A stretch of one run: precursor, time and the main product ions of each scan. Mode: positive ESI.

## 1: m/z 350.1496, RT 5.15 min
+++ (over 20%): 165.0486 / 163.0346 / 158.0984
++ (5 to 20%): 346.2365 / 345.2373 / 330.2086 / 329.2004 / 294.1143 / 254.1306 / 226.1211 / 174.1283 / 172.1123 / 166.0530 / 164.0389
+ (up to 5%): 348.3164 / 348.2220 / 336.1521 / 331.2079 / 310.1661 / 288.1125 / 254.1015 / 252.2330 / 251.0241 / 208.1104 / 206.1141 / 173.1206 / 173.0996 / 167.0485 / 162.9955 / 157.0892 / 148.1001 / 133.0647 / 132.0716 / 131.0660 / 120.0671

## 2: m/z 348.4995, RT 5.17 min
+++ (over 20%): 329.1963 / 165.0496 / 164.0399 / 163.0337 / 158.1003
++ (5 to 20%): 345.2305 / 337.1797 / 336.1488 / 331.2211 / 330.2005 / 315.1836 / 254.9207 / 233.1104 / 174.1385 / 166.0478 / 149.0854 / 132.0821
+ (up to 5%): 259.0521 / 221.0723 / 173.1154 / 157.0849 / 136.0243 / 121.1003

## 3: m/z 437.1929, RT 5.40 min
+++ (over 20%): 437.1914
++ (5 to 20%): 344.0237 / 326.0382 / 310.0670 / 261.0798 / 153.0676 / 152.0659
+ (up to 5%): 403.0435 / 381.2681 / 350.2080 / 332.1781 / 327.0199 / 314.0287 / 312.0428 / 311.0645 / 303.1222 / 295.0422 / 278.0781 / 267.0516 / 264.0472 / 257.0692 / 236.9950 / 230.9871 / 229.1144 / 201.0410 / 200.0292 / 175.1116 / 158.9647 / 157.0317 / 154.0697 / 145.0024 / 137.1330

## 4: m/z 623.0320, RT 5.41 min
+++ (over 20%): 623.0316 / 558.0166 / 540.0053 / 477.9882 / 475.9930 / 393.9697
++ (5 to 20%): 541.0079 / 457.9844 / 455.9886 / 415.9716 / 413.9758 / 351.9597 / 331.9537 / 289.9411
+ (up to 5%): 559.0220 / 478.9878 / 395.9673 / 373.9631 / 353.9547 / 311.9477 / 291.9393 / 269.9366

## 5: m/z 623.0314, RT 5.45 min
+++ (over 20%): 623.0317 / 558.0157 / 540.0052 / 477.9886 / 475.9938
++ (5 to 20%): 541.0090 / 457.9831 / 455.9861 / 415.9717 / 413.9749 / 393.9706 / 351.9592 / 331.9519 / 289.9434
+ (up to 5%): 559.0190 / 478.9888 / 395.9652 / 373.9641 / 353.9555 / 333.9492 / 291.9383 / 287.9475

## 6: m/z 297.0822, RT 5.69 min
+++ (over 20%): 284.0296 / 283.0298 / 266.9972 / 225.0417
++ (5 to 20%): 285.0258 / 282.0540 / 281.0493 / 268.9984 / 268.0031 / 265.0187 / 248.9881 / 247.0101 / 227.0327 / 226.0423 / 207.0347
+ (up to 5%): 282.2794 / 281.2620 / 277.2178 / 266.0232 / 249.9842 / 247.1316 / 239.1258 / 230.9562 / 221.1916 / 219.2279 / 208.0298 / 207.1384 / 203.1059 / 195.1044 / 184.2089 / 145.1031 / 135.1187 / 109.1050 / 107.0860 / 107.0552 / 95.0877

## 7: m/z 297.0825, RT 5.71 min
+++ (over 20%): 285.0290 / 284.0298 / 283.0314 / 267.0009 / 225.0441 / 149.0646 / 107.0527
++ (5 to 20%): 286.0246 / 282.9663 / 281.0515 / 280.2697 / 273.1555 / 268.9944 / 268.0139 / 266.0223 / 253.1838 / 249.9940 / 248.9837 / 247.0070 / 227.0212 / 219.1733 / 179.1124 / 173.1387 / 167.0709 / 150.1426 / 145.1015 / 140.1467 / 137.0596 / 135.1173 / 126.0553 / 121.1072 / 114.0635 / 110.1083 / 97.1096 / 95.0896 / 95.0485

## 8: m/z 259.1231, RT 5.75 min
+++ (over 20%): 167.0745
++ (5 to 20%): 259.1227 / 184.0986 / 183.0959 / 182.0827 / 181.0793 / 169.1073 / 168.0783 / 166.0623 / 156.0952 / 154.0640
+ (up to 5%): 234.0654 / 201.2219 / 201.1275 / 194.0720 / 189.0076 / 177.0972 / 155.0827 / 127.0608 / 97.0671

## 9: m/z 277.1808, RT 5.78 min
+++ (over 20%): 219.1715 / 196.0618 / 165.0568 / 147.0452
++ (5 to 20%): 260.2090 / 235.1314 / 221.1170 / 219.1440 / 215.1844 / 213.9265 / 203.1707 / 203.1101 / 203.0784 / 189.0827 / 178.0522 / 175.1068 / 163.1173 / 159.0831 / 155.0859 / 149.0492 / 149.0249 / 148.0461 / 137.0632 / 120.0722 / 119.0497

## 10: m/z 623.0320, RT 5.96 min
+++ (over 20%): 623.0318 / 558.0159 / 540.0051 / 477.9890 / 475.9933 / 393.9712
++ (5 to 20%): 541.0094 / 457.9831 / 455.9871 / 415.9730 / 413.9783 / 351.9599 / 331.9537 / 289.9424
+ (up to 5%): 478.9901 / 353.9555 / 352.9437 / 329.9559 / 311.9464 / 290.9287 / 287.9492 / 269.9360

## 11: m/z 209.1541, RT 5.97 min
+++ (over 20%): 209.1530 / 194.0995
++ (5 to 20%): 207.1062 / 196.1146 / 194.9889 / 194.1253 / 180.1126 / 169.0164 / 166.1128 / 165.1122 / 153.0942 / 149.0847 / 148.1244 / 147.1120 / 141.0683 / 138.0701 / 137.1382 / 137.0673 / 135.0819 / 119.0511 / 110.1142 / 109.0627 / 107.0887 / 105.0417
+ (up to 5%): 152.0225

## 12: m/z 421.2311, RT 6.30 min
+++ (over 20%): 421.2339 / 321.1423 / 221.0520 / 203.0425 / 146.9841
++ (5 to 20%): 403.2636 / 322.1476 / 222.0540 / 149.0276 / 141.0920 / 98.9879
+ (up to 5%): 417.0924 / 377.1951 / 355.1833 / 336.1522 / 331.2676 / 322.0066 / 260.0865 / 241.0670 / 225.9913 / 208.9791 / 205.1571 / 189.1288 / 187.1539 / 161.1255 / 158.9711 / 142.0911 / 127.1163 / 125.1004

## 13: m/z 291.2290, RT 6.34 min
+++ (over 20%): 291.2286 / 171.0175
++ (5 to 20%): 227.0273 / 136.0919 / 123.1209 / 121.0195
+ (up to 5%): 289.1120 / 273.0803 / 243.2250 / 229.1307 / 218.0643 / 207.0712 / 205.1231 / 203.1092 / 177.0647 / 156.0252 / 155.0282 / 155.0089 / 122.1047

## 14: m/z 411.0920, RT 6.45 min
+++ (over 20%): 411.0935 / 301.0601
++ (5 to 20%): 408.2775 / 394.3529 / 391.2059 / 353.1230 / 350.2462 / 346.0964 / 303.0577 / 302.0647 / 299.0545 / 275.1632 / 269.0569 / 263.1201 / 260.9732 / 255.1413 / 233.1936 / 230.0258 / 228.0530 / 227.0363 / 226.0466 / 225.0611 / 224.0625 / 218.0056 / 209.0288 / 195.9452 / 179.1004 / 168.0582 / 167.1434 / 157.1120 / 149.1392 / 149.0239 / 147.1189 / 95.0811

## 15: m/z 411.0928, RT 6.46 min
+++ (over 20%): 411.0942 / 227.0395
++ (5 to 20%): 303.0622 / 302.0641 / 301.0685 / 228.0385 / 226.0454 / 225.0578 / 225.0385 / 224.0652
+ (up to 5%): 371.2125 / 370.7945 / 366.8542 / 361.3111 / 351.1572 / 300.0666 / 283.0531 / 282.0555 / 253.1042 / 251.0898 / 250.1540 / 229.0351 / 227.1006 / 226.2220 / 225.1270 / 223.0639 / 209.0307 / 206.9932 / 168.0532 / 167.0568 / 156.1926 / 153.0546 / 151.1498 / 149.0260 / 135.0073 / 127.0649

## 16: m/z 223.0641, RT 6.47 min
+++ (over 20%): 209.0099 / 207.0329 / 190.9963 / 171.0132
++ (5 to 20%): 216.9981 / 214.9939 / 208.0364 / 196.9737 / 193.0043 / 191.9972 / 184.9959 / 171.0336 / 169.0317 / 168.9811 / 167.0543 / 149.0410 / 149.0202 / 145.0550 / 139.9772 / 138.0205 / 137.0999 / 137.0585 / 133.0999 / 124.0205 / 121.1040 / 105.0700

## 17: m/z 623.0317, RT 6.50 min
+++ (over 20%): 623.0325 / 558.0160 / 540.0060 / 477.9882 / 475.9929 / 393.9691
++ (5 to 20%): 541.0069 / 457.9821 / 455.9864 / 415.9721 / 413.9742 / 351.9608 / 331.9530 / 289.9426
+ (up to 5%): 559.0229 / 478.9875 / 395.9669 / 373.9626 / 353.9546 / 333.9495 / 291.9382 / 290.9297 / 287.9474 / 269.9371

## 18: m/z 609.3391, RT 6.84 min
+++ (over 20%): 609.3387
+ (up to 5%): 607.3145 / 607.1008 / 606.6423 / 606.4767 / 593.5216 / 465.1876 / 381.2395 / 373.2099 / 367.2605 / 357.0633 / 345.2398 / 337.1182 / 322.2405 / 321.2346 / 309.2057 / 298.1908 / 294.1973 / 285.0602 / 279.2260 / 277.2147 / 266.2552 / 265.2713 / 264.1965 / 261.0977 / 259.0034 / 251.1326 / 239.2334 / 230.1339 / 219.2180 / 219.1386 / 177.1055 / 173.1159 / 145.0061 / 140.1164 / 116.9211

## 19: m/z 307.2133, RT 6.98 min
+++ (over 20%): 171.0169
++ (5 to 20%): 305.2430 / 172.0086 / 155.0196 / 153.0069 / 147.0994 / 135.1160
+ (up to 5%): 278.2751 / 267.0797 / 169.0311 / 161.0944 / 156.9972 / 156.0345 / 138.9991 / 138.0117 / 137.0099 / 133.0322

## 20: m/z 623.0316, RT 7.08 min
+++ (over 20%): 623.0318 / 558.0165 / 540.0064 / 477.9888 / 475.9924 / 393.9703
++ (5 to 20%): 541.0094 / 457.9815 / 455.9879 / 415.9727 / 413.9776 / 351.9595 / 331.9530 / 289.9435
+ (up to 5%): 291.9402 / 290.9271 / 287.9506

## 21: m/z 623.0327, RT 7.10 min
+++ (over 20%): 623.0323 / 558.0164 / 540.0061 / 477.9895 / 475.9936
++ (5 to 20%): 541.0082 / 457.9824 / 455.9870 / 415.9719 / 413.9771 / 393.9718 / 351.9604 / 331.9539 / 289.9430
+ (up to 5%): 559.0207 / 478.9889 / 395.9636 / 373.9643 / 353.9526 / 352.9423 / 291.9390 / 269.9373

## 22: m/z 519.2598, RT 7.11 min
+++ (over 20%): 519.2606
++ (5 to 20%): 363.1750 / 307.1121 / 252.0490 / 251.0458
+ (up to 5%): 517.2656 / 477.3523 / 475.3024 / 419.2413 / 409.2778 / 366.1767 / 364.1737 / 357.1524 / 336.1889 / 270.3171 / 253.1009 / 243.9952 / 242.0615 / 235.0771 / 225.1698 / 223.1350 / 202.0478 / 201.1689 / 151.0779 / 111.0840

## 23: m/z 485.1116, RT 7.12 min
+++ (over 20%): 485.1115
++ (5 to 20%): 301.0590 / 300.0599 / 227.0408 / 226.0450 / 225.0505 / 224.0579 / 223.0659
+ (up to 5%): 456.3978 / 357.0503 / 343.1494 / 303.0383 / 299.0652 / 286.0144 / 285.0328 / 285.0082 / 283.0461 / 283.0194 / 281.0547 / 270.9742 / 268.0031 / 258.1979 / 229.0041 / 228.0309 / 227.1717 / 212.9924 / 210.1537 / 207.0304 / 201.0367 / 171.0241 / 149.0233 / 147.0921 / 141.1458 / 137.0149 / 110.0313 / 105.0747

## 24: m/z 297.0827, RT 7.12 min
+++ (over 20%): 284.0345 / 283.0300 / 282.0495 / 281.0529 / 266.9940 / 265.0190
++ (5 to 20%): 285.0291 / 285.0010 / 268.9911 / 268.0053 / 266.0165 / 253.2233 / 247.0163 / 237.1133 / 228.0243 / 227.0251 / 226.0436 / 225.0431 / 225.0177 / 208.1087 / 186.2231 / 178.1735 / 167.8733 / 163.1516 / 135.1162 / 127.0559 / 112.0784
+ (up to 5%): 266.1728 / 197.0944 / 195.9940 / 169.0664 / 158.1900 / 113.0615 / 107.0575

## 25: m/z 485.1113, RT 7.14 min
+++ (over 20%): 485.1089 / 301.0599 / 227.0413
++ (5 to 20%): 302.0620 / 299.0684 / 283.0544 / 228.0417 / 225.0447 / 224.0648 / 223.0611
+ (up to 5%): 447.2486 / 358.0615 / 357.0649 / 305.0106 / 303.9962 / 303.0504 / 300.0679 / 287.0129 / 282.0488 / 281.0452 / 261.1285 / 256.1399 / 232.9997 / 229.0188 / 226.0652 / 226.0419 / 209.0293 / 207.9561 / 188.1025 / 169.0595 / 167.0563 / 161.0946 / 154.9961 / 149.1315 / 135.1136 / 99.0464

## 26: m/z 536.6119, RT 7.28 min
+++ (over 20%): 536.6098
+ (up to 5%): 535.1003 / 534.5969 / 365.2355 / 363.1817 / 353.2550 / 335.2419 / 307.1122 / 284.3294 / 283.2839 / 282.3202 / 282.2795 / 271.1680 / 203.9756 / 202.1020 / 168.0811 / 151.0785 / 111.1172

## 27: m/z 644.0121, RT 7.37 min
+++ (over 20%): 391.3010 / 171.0151 / 155.0204
++ (5 to 20%): 644.0110 / 393.3063 / 173.0262 / 172.0156 / 140.0269 / 135.1154 / 133.0916
+ (up to 5%): 545.4800 / 519.2455 / 467.0452 / 405.2710 / 392.3038 / 390.2933 / 300.1650 / 281.1363 / 278.1060 / 271.3000 / 243.1232 / 165.1358 / 162.0445 / 154.0112 / 152.9989 / 147.1185 / 139.0285 / 121.0136 / 119.0000

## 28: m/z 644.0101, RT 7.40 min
+++ (over 20%): 391.3026 / 171.0165 / 155.0201
++ (5 to 20%): 644.0091 / 549.4899 / 407.3075 / 392.3120 / 175.0034 / 173.0091 / 172.0131 / 153.0094 / 137.0127 / 135.1198 / 121.0177
+ (up to 5%): 527.4250 / 457.2806 / 393.3127 / 391.2119 / 303.1659 / 287.1620 / 266.2153 / 245.0280 / 189.0217 / 185.8860 / 177.0637 / 164.1109 / 152.0552 / 120.9673

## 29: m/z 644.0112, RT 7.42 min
+++ (over 20%): 391.3062 / 173.0139 / 172.0153 / 171.0142 / 155.0191
++ (5 to 20%): 393.3180 / 392.3145 / 361.2673 / 351.3110 / 347.2945 / 345.2305 / 326.9959 / 325.1526 / 320.2560 / 256.2755 / 209.0802 / 189.0218 / 157.0173 / 156.0264 / 153.0036 / 145.0311 / 139.0306 / 137.0121 / 130.0903 / 122.0139 / 121.0196
+ (up to 5%): 628.9836 / 625.5085 / 319.2437 / 138.9880

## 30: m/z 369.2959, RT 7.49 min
+++ (over 20%): 369.2967
++ (5 to 20%): 367.3391 / 347.3010 / 341.2669 / 327.7169 / 315.1545 / 299.0572 / 269.0004 / 237.1496 / 212.1624 / 186.0383 / 179.1447 / 137.1357 / 105.0713 / 95.0865
+ (up to 5%): 285.0039 / 227.1935 / 161.1354

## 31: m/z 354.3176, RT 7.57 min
+++ (over 20%): 147.0860 / 135.0880 / 131.0896 / 117.0750 / 97.0514
++ (5 to 20%): 333.3086 / 314.2941 / 313.2897 / 295.2802 / 265.2315 / 257.2283 / 247.2099 / 239.2225 / 217.1982 / 216.1833 / 212.1572 / 193.2014 / 181.1032 / 179.1566 / 177.1329 / 159.1215 / 149.1043 / 145.1065 / 141.1119 / 127.0946 / 124.0889 / 116.0618 / 112.1184 / 111.0645 / 107.0550 / 105.0456 / 103.0578 / 101.0831 / 99.0643 / 97.1059 / 95.0188

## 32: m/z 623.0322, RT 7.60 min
+++ (over 20%): 623.0315 / 558.0154 / 540.0048 / 477.9882 / 475.9930
++ (5 to 20%): 541.0069 / 457.9832 / 455.9869 / 415.9721 / 413.9759 / 393.9696 / 351.9590 / 331.9522 / 289.9415
+ (up to 5%): 478.9839 / 395.9638 / 373.9611 / 353.9561 / 352.9416 / 329.9574 / 291.9368 / 290.9270 / 287.9488

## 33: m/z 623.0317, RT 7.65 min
+++ (over 20%): 623.0320 / 558.0171 / 540.0058 / 477.9892
++ (5 to 20%): 541.0082 / 475.9946 / 457.9823 / 455.9869 / 415.9710 / 413.9776 / 393.9702 / 351.9592 / 331.9539 / 289.9425
+ (up to 5%): 559.0186 / 478.9842 / 395.9660 / 373.9631 / 353.9556 / 352.9436 / 333.9497 / 311.9479 / 291.9398 / 290.9277 / 287.9476

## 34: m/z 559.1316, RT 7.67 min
+++ (over 20%): 559.1335 / 301.0603
++ (5 to 20%): 557.4191 / 361.0682 / 358.0672 / 357.0643 / 356.0736 / 355.0778 / 307.0160 / 305.0105 / 304.2808 / 301.1869 / 299.0637 / 294.1926 / 288.0071 / 287.0107 / 286.0077 / 284.0513 / 270.0060 / 227.0451 / 225.0576 / 223.0645 / 140.0694 / 97.1041 / 95.0929
+ (up to 5%): 519.0153 / 417.0379 / 385.1618 / 303.1620 / 303.0208 / 300.0347 / 291.1973 / 199.0951 / 191.1490 / 182.1251 / 176.0667

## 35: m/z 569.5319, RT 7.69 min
+++ (over 20%): 569.5300
++ (5 to 20%): 317.2518 / 313.2900 / 131.0905 / 117.0396
+ (up to 5%): 567.6202 / 553.5085 / 552.5293 / 551.5563 / 551.5210 / 490.0123 / 332.3025 / 331.2979 / 318.2542 / 314.2931 / 313.3350 / 311.2936 / 300.2884 / 299.2454 / 285.2486 / 282.2782 / 275.2435 / 257.2328 / 219.1737 / 170.0335 / 159.1138 / 150.0972 / 149.1054 / 147.0853 / 135.0787 / 121.0716 / 117.0746 / 109.1023 / 99.0674 / 99.0303 / 97.1061

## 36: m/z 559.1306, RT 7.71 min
+++ (over 20%): 559.1313
++ (5 to 20%): 358.0702 / 357.0673 / 355.0697 / 302.0622 / 301.0594 / 299.0608 / 287.0073 / 228.0430 / 227.0436 / 226.0450 / 225.0450 / 224.0665
+ (up to 5%): 557.4035 / 376.0784 / 375.0978 / 375.0785 / 373.0912 / 361.0270 / 359.0723 / 356.0750 / 306.0180 / 305.0149 / 304.0223 / 303.0670 / 303.0210 / 300.0638 / 288.0062 / 286.0114 / 285.0114 / 269.9871 / 268.9702 / 223.0638 / 207.0362 / 168.0516 / 167.0586

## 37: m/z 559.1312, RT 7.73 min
+++ (over 20%): 559.1292 / 227.0399
++ (5 to 20%): 373.0764 / 362.0277 / 357.0635 / 356.0536 / 355.0690 / 302.0521 / 301.0578 / 300.0632 / 299.0685 / 287.0148 / 285.0133 / 283.0281 / 226.0564 / 225.0448 / 224.0677 / 223.0613 / 169.0549
+ (up to 5%): 544.4669 / 361.0174 / 358.0684 / 303.0163 / 300.9422 / 286.9876 / 286.0045 / 282.0567 / 271.0075 / 268.9905 / 267.0199 / 260.1126 / 259.1260 / 233.1224 / 211.1482 / 201.0925 / 150.0514

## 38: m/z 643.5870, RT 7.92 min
+++ (over 20%): 391.3054 / 171.0153
++ (5 to 20%): 643.5958 / 392.3032 / 173.0110 / 172.0164 / 155.0182 / 137.0093
+ (up to 5%): 597.4391 / 569.3398 / 407.2928 / 393.3027 / 386.1765 / 311.1311 / 308.2456 / 299.1169 / 291.1936 / 286.0215 / 283.1930 / 269.1339 / 249.1131 / 223.0845 / 217.0621 / 205.0565 / 194.0358 / 189.0324 / 173.9906 / 163.0883 / 157.9989 / 153.0082 / 149.0541 / 135.0375 / 133.9282 / 132.9868 / 124.0153 / 121.0195

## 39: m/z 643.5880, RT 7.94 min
+++ (over 20%): 391.3061 / 171.0153 / 155.0209
++ (5 to 20%): 643.5879 / 392.3083 / 207.0907 / 173.0099 / 172.0161 / 156.9997 / 153.0081 / 139.0246 / 121.0171
+ (up to 5%): 641.5156 / 407.2925 / 393.3080 / 375.1436 / 367.2440 / 364.1548 / 349.2678 / 335.1803 / 323.1143 / 264.1760 / 261.2723 / 254.2617 / 213.0719 / 212.0441 / 207.0609 / 185.1353 / 179.0617 / 157.0927 / 156.0168 / 154.0055 / 137.0086 / 122.0163 / 109.1054 / 97.0702

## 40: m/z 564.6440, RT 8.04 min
+++ (over 20%): 564.6392
++ (5 to 20%): 562.6239 / 562.4428 / 561.3620 / 524.3644 / 437.1791 / 395.2104 / 376.1525 / 312.3656 / 310.3083 / 309.3259 / 284.2965 / 283.2860 / 282.2820 / 282.1331 / 268.0051 / 263.1689 / 251.1357 / 238.9649 / 207.0990 / 193.1936 / 137.0580 / 133.1031
+ (up to 5%): 499.2636 / 435.2621 / 295.3218 / 223.0899 / 155.1125

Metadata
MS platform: impact
Run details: run type: blank
Title: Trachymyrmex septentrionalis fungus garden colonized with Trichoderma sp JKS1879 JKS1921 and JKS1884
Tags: Fungus garden, Trichoderma
